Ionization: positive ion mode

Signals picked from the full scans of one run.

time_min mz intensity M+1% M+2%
13.55 675.405 2.3e2 53 -
13.55 794.427 2.1e2 - -
13.56 513.349 1.6e3 37 10
13.56 469.273 4.3e2 - -
13.56 375.162 3.8e2 46 -
13.56 795.381 3.2e2 - -
13.57 531.361 8.5e2 36 11
13.57 693.414 3.0e2 - -
13.59 607.251 3.9e2 44 -
13.60 870.549 3.0e2 - -
13.62 877.463 3.4e2 51 37
13.62 861.488 1.6e3 52 19
13.62 856.534 1.1e3 60 26
13.62 645.430 6.1e2 45 19
13.63 884.563 3.6e2 56 25
13.63 787.472 2.6e2 - -
13.64 858.517 3.1e2 - -
13.73 847.474 2.8e2 - -
13.75 738.470 2.4e2 - -
13.76 715.396 8.1e2 44 -
13.81 843.485 2.4e2 63 -
13.87 280.259 2.3e2 - -
13.96 671.286 2.6e2 - -
14.00 759.459 3.0e2 55 -
14.00 623.387 2.8e2 - -
14.02 876.510 3.8e2 - -
14.06 875.505 6.9e2 - -
14.06 870.551 4.2e2 61 23
14.06 840.539 3.2e2 - -
14.06 898.584 2.2e2 - -
14.07 826.523 3.6e2 46 -
14.08 817.461 1.3e3 49 17
14.08 812.509 1.1e3 50 21
14.08 605.363 5.0e2 41 -
14.08 461.320 4.8e2 34 -
14.09 623.380 3.5e2 39 -
14.10 777.471 2.9e2 - -
14.10 824.545 2.5e2 54 -
14.10 810.524 2.3e2 - -
14.11 761.474 3.9e2 45 -
14.11 824.536 3.0e2 - -
14.11 815.447 2.4e2 - -
14.12 779.525 2.6e2 38 -
14.14 627.453 3.2e2 42 -
14.15 743.466 4.0e2 53 -
14.16 581.409 8.0e2 51 -
14.16 615.407 7.4e2 - -
14.16 598.403 2.4e2 - -
14.16 529.375 2.1e2 42 -
14.17 599.411 2.0e3 - -
14.17 616.409 6.3e2 - -
14.17 634.413 3.3e2 - -
14.17 1007.547 2.6e2 56 -
14.17 600.408 4.4e3 52 16
14.17 618.419 3.3e2 - -
14.17 383.253 2.5e2 35 -
14.17 1002.592 2.2e2 68 -
14.18 583.411 7.5e2 47 17
14.18 778.525 5.3e2 55 23
14.18 802.474 4.8e2 - -
14.18 418.197 2.5e2 46 -
14.18 565.399 2.3e2 40 14
14.19 501.351 6.2e2 36 20
14.19 645.400 3.3e2 - -
14.20 796.514 6.7e2 49 17
14.21 801.470 9.8e2 - -
14.21 633.408 7.4e2 - -
14.22 617.414 7.5e2 - -
14.23 833.435 3.7e2 52 -
14.23 663.405 2.7e2 - -
14.23 815.448 2.1e2 - -
14.24 835.421 2.5e2 62 44
14.24 529.379 2.2e2 - -
14.26 487.336 4.5e2 37 -
14.26 673.430 2.2e2 - -
14.28 884.566 3.4e2 60 25
14.28 655.446 2.6e2 - -
14.37 655.269 1.1e3 43 17
14.39 889.522 5.9e2 57 19
14.40 581.413 3.5e2 46 -
14.40 515.365 2.9e2 36 -
14.41 653.255 4.1e2 - -
14.46 654.261 2.7e2 - -
14.48 717.414 2.2e2 - -
14.52 599.419 9.3e2 - -
14.53 637.261 2.2e2 52 -
14.54 799.455 7.4e2 53 -
14.54 597.408 6.5e2 46 -
14.55 815.436 2.4e2 52 -
14.55 794.498 3.3e2 55 -
14.66 264.260 4.6e2 - -
14.67 743.428 1.1e3 - -
14.69 263.248 2.0e3 - -
14.69 541.381 1.1e3 39 9
14.69 766.502 2.2e2 - -
14.70 744.431 5.5e2 35 -
14.70 263.625 4.3e2 - -
14.70 263.079 3.7e2 - -
14.70 277.239 3.0e2 - -
14.71 220.163 9.1e2 - -
14.71 559.392 6.6e2 42 -
14.71 262.948 4.7e2 - -
14.71 221.172 4.0e2 - -
14.71 262.630 1.4e3 - -
14.71 263.736 6.8e2 - -
14.71 261.241 4.0e2 - -
14.71 264.076 3.5e2 62 -
14.71 815.448 2.1e2 - -
14.72 262.716 1.2e3 - -
14.72 263.412 4.0e2 - -
14.72 759.423 3.3e2 - -
14.72 721.444 2.3e2 - -
14.73 738.471 2.6e2 - -
14.74 799.453 9.2e2 49 -
14.74 615.411 5.0e2 - -
14.75 794.498 3.4e2 60 -
14.77 262.223 2.4e3 - -
14.80 819.473 2.5e2 - -
14.82 283.278 4.3e2 - -
14.83 282.270 1.4e3 - -
14.88 783.459 1.3e3 49 -
14.91 778.516 3.5e2 57 -
14.91 829.505 3.1e2 - -
14.91 785.466 2.3e2 - -
14.92 845.495 5.5e2 53 -
14.95 986.597 1.5e3 58 26
14.95 771.497 5.7e2 48 -
14.95 627.465 5.3e2 - -
14.95 1007.526 4.6e2 58 34
14.95 504.234 2.9e2 51 -
14.95 673.425 2.2e2 50 -
14.95 773.508 2.2e2 - -
14.96 991.552 2.0e3 57 19
14.96 609.265 3.3e2 41 -
14.96 643.252 2.8e2 45 -
14.96 933.551 2.5e2 59 32
14.97 529.383 8.3e2 38 -
14.98 621.213 1.3e4 - -
14.98 685.253 2.4e2 59 -
14.98 1589.836 2.2e2 93 48
14.99 635.250 4.4e2 - -
14.99 1258.525 4.1e2 53 23
14.99 1240.519 3.5e2 - -
14.99 694.286 2.8e2 53 -
15.00 671.267 1.1e3 36 14
15.00 687.264 8.8e2 - -
15.00 654.264 7.5e2 - -
15.01 1241.509 1.4e4 79 -
15.01 638.268 5.1e2 64 -
15.01 703.259 4.2e2 41 -
15.01 652.254 2.2e2 - -
15.02 622.241 1.4e4 - -
15.02 623.025 3.5e3 - -
15.02 669.252 1.3e3 50 -
15.02 655.273 9.6e2 37 14
15.02 1399.749 5.5e2 - -
15.02 619.256 2.8e2 - -
15.03 621.848 9.4e3 - -
15.03 622.851 8.5e3 12 -
15.03 621.985 8.3e3 - -
15.03 623.272 8.3e3 - -
15.03 624.060 4.8e3 69 -
15.03 623.553 3.4e3 - -
15.03 620.254 3.3e3 - -
15.03 624.265 2.4e3 47 -
15.03 653.258 1.6e3 - -
15.03 624.772 7.5e2 46 18
15.03 636.256 5.5e2 - -
15.03 663.409 4.3e2 39 18
15.03 688.268 3.7e2 - -
15.03 307.224 2.3e2 27 -
15.03 622.528 2.2e2 - -
15.04 501.349 2.2e3 38 -
15.04 599.422 1.6e3 - -
15.04 581.414 1.4e3 42 -
15.04 824.544 1.2e3 47 19
15.04 645.400 5.3e2 41 -
15.04 513.352 4.3e2 38 -
15.04 879.551 3.2e2 88 37
15.04 725.458 3.1e2 49 -
15.04 541.384 3.1e2 39 -
15.04 531.369 2.4e2 43 -
15.04 519.364 2.1e2 33 -
15.04 743.467 1.6e3 46 -
15.04 761.478 7.0e2 54 16
15.04 1257.522 5.3e2 - -
15.04 1400.751 4.9e2 48 19
15.04 689.277 3.4e2 - -
15.04 619.250 2.5e2 - -
15.04 789.475 2.4e2 - -
15.06 637.262 1.3e3 - -
15.06 600.424 7.3e2 - -
15.06 503.357 2.4e2 - -
15.06 616.411 2.4e2 - -
15.07 796.514 2.8e3 48 19
15.08 801.467 3.8e3 46 15
15.08 810.527 1.0e3 51 24
15.08 817.445 9.1e2 47 -
15.10 790.451 2.1e2 - -
15.11 615.414 3.4e2 - -
